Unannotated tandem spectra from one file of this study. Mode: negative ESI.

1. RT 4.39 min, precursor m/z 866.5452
253.217 8
688.470 37
688.492 100
716.514 3

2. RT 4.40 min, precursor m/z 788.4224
253.216 9
452.274 3
714.519 100
729.474 3
788.426 9

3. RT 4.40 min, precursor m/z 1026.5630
687.465 4
688.492 100
1026.557 3

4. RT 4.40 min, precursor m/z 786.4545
227.196 5
277.209 17
452.265 2
688.477 2
710.244 2
712.493 100
727.446 2

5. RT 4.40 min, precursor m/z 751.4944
253.215 31
255.237 8
277.218 3
452.277 2
677.496 3
688.485 100
691.522 2
733.438 6
751.493 10

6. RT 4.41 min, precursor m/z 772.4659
265.066 11
281.252 42
452.276 27
472.241 14
698.473 56
712.496 100
714.504 42
717.519 27
736.482 14
754.471 42

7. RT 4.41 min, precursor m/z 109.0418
40.019 24
55.023 21
68.011 50
68.016 100
80.036 50
80.044 50

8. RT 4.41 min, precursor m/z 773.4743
61.984 4
253.221 5
277.220 2
281.247 2
303.205 1
475.255 5
688.482 15
711.462 2
771.019 2
773.472 100

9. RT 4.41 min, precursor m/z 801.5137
277.214 6
279.219 9
279.236 24
716.507 6
727.508 12
738.489 67
738.504 100
738.557 12
740.507 58
741.512 56

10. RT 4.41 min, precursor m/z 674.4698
241.207 26
253.210 90
255.233 7
267.230 7
438.245 3
674.468 100

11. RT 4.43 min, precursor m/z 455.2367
152.994 4
227.200 100
455.235 9

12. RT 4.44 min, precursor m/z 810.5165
96.953 20
96.954 40
277.217 20
337.243 17
488.309 80
712.503 80
714.482 40
728.542 100
728.569 100
736.517 20

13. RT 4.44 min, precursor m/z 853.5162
227.201 13
253.200 4
660.466 100
661.466 13
675.489 4
693.438 13
693.464 18
771.518 9
807.500 9
853.525 22

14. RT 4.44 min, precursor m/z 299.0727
59.017 50
74.994 24
111.010 50
119.012 24
121.032 50
136.023 24
218.028 24
221.132 50
223.041 100
225.089 50

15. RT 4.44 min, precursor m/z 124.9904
67.028 2
79.955 100
81.954 2
94.975 3
106.976 2

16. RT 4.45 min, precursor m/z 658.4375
122.970 5
171.101 5
199.159 18
199.163 30
225.179 6
251.205 5
253.217 18
279.235 100
396.183 6
658.437 69

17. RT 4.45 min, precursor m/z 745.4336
255.219 3
280.228 6
281.243 100
282.246 55
283.261 42
284.268 16
446.225 6
481.294 6
660.451 13
745.432 49

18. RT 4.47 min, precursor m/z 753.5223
277.209 73
279.233 100
281.243 58
283.266 29
475.250 29
491.291 29
671.440 14
671.484 14
690.489 43
735.449 73

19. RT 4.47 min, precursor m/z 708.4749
199.171 27
199.181 6
227.194 7
255.233 4
277.206 3
279.231 4
634.439 100
708.485 7

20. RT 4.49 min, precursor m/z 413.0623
59.012 17
61.986 100
168.982 4
199.167 4
247.061 4
351.260 4

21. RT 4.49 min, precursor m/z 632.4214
197.117 4
199.171 17
225.189 17
253.217 28
254.091 4
330.045 4
370.062 4
398.039 4
548.121 4
632.422 100

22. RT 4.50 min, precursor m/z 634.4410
199.167 4
227.198 100
255.230 9
406.226 2
634.442 52

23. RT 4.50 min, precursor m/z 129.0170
41.003 100
53.347 43
81.029 49
81.031 100

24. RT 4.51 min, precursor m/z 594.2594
146.963 3
153.001 7
237.959 3
268.003 3
281.240 20
316.017 3
509.282 100
549.273 7

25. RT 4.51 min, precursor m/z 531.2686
146.964 29
152.994 100
210.072 29
227.021 67
253.204 29
267.019 67
281.241 100
311.158 33
501.289 29
504.158 33

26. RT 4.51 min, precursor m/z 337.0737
44.998 100
59.011 43
61.987 5
71.014 5
85.025 5
87.005 5
89.021 9
101.020 9
113.019 7
119.035 5

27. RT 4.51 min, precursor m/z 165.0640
40.015 15
40.020 60
50.004 7
59.016 15
66.035 56
74.990 15
77.043 22
93.042 100
122.037 15
149.010 30

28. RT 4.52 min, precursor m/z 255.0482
61.987 100

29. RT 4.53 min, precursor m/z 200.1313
61.982 24
61.988 100
74.015 24
74.022 50
94.040 21
97.014 24

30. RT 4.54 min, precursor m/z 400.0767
61.985 100

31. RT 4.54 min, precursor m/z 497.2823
152.987 4
152.996 11
195.009 15
235.008 3
269.217 4
269.242 64
283.261 100
301.221 11
479.277 64
497.282 37

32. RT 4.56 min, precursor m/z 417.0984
59.009 14
61.987 100
102.943 6
246.916 6
399.297 6

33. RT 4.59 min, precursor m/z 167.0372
45.988 24
59.010 100
67.016 24
81.040 24
83.049 50
92.998 24
98.954 21
107.046 50
122.034 75
148.972 75

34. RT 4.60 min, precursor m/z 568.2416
59.019 4
113.024 4
152.991 4
152.996 12
255.244 20
281.257 4
283.270 8
478.221 8
483.223 4
483.288 100

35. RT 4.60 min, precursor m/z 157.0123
59.012 100
114.926 4

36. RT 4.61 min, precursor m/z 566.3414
125.103 9
153.000 44
196.050 9
253.218 100
279.239 44
368.014 9
463.258 9
486.198 9

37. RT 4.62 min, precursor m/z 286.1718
59.012 100
85.006 88
143.074 88
152.077 100
171.095 100
208.134 100
215.242 88
226.142 100

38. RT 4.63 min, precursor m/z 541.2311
59.013 10
140.012 4
203.031 4
254.218 5
255.226 25
478.227 5
481.248 10
483.272 100
505.261 5
541.239 15

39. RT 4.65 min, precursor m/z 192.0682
44.998 11
59.012 6
77.034 11
79.956 100
106.975 11
129.049 6

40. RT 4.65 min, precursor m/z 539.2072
210.958 6
253.219 20
481.245 26
481.266 100
539.200 13

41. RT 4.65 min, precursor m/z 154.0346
40.008 11
41.014 45
42.008 11
66.006 22
82.029 22
85.002 100
123.009 10

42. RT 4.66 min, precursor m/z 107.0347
43.003 100

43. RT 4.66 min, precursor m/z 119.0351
59.014 100

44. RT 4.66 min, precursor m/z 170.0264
92.023 8
107.031 28
134.042 100
134.860 6

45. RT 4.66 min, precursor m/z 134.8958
65.009 2
92.018 2
93.029 9
97.930 2
99.922 100
108.043 12
134.898 9

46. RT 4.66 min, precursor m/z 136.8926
41.995 10
41.997 10
65.996 32
76.972 10
99.922 100
134.040 9
136.890 21

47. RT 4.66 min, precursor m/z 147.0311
43.017 2
61.987 100

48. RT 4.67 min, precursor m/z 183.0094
41.996 18
61.982 9
61.988 27
68.994 100
92.020 9
107.007 9
109.013 36
112.982 27
123.006 27
137.005 9

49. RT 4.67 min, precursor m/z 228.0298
59.011 100

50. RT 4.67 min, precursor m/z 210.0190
45.990 13
59.012 15
61.985 100
67.034 13
87.004 31
134.045 13

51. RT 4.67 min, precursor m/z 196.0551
59.013 100
82.958 100
94.922 100
137.009 88
160.828 100

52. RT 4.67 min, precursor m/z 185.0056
55.017 3
57.972 6
79.956 100
93.962 3
93.972 6
97.065 6
106.976 16

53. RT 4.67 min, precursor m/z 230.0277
59.011 100
61.985 5
71.012 6
119.029 3

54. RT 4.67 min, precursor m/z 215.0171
52.959 21
59.011 100
87.005 50
94.923 24
99.078 21
153.060 24

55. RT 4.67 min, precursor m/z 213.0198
55.017 21
59.010 100
64.971 24
71.008 50
71.067 24
85.026 24
92.926 75
94.919 75
96.962 75
129.012 50

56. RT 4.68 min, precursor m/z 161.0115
43.020 4
55.019 93
56.996 2
59.013 100
71.012 7
89.023 2
99.925 4
116.921 3

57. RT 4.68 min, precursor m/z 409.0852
59.007 20
59.014 100
139.048 40
229.160 17
241.065 40
255.071 40
255.091 40
276.867 17
283.076 60
409.081 20

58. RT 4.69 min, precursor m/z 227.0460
41.998 10
59.010 3
61.988 5
73.027 5
79.957 3
86.021 100
94.918 3
99.004 6
112.988 10

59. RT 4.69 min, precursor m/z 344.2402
59.014 12
61.987 32
84.987 6
99.043 5
149.096 5
151.996 100
157.013 5
190.121 5
197.186 12
284.261 24

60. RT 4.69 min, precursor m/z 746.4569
253.217 18
255.228 12
282.251 18
283.261 12
285.233 12
505.131 5
672.424 6
688.494 24
744.141 12
746.450 100
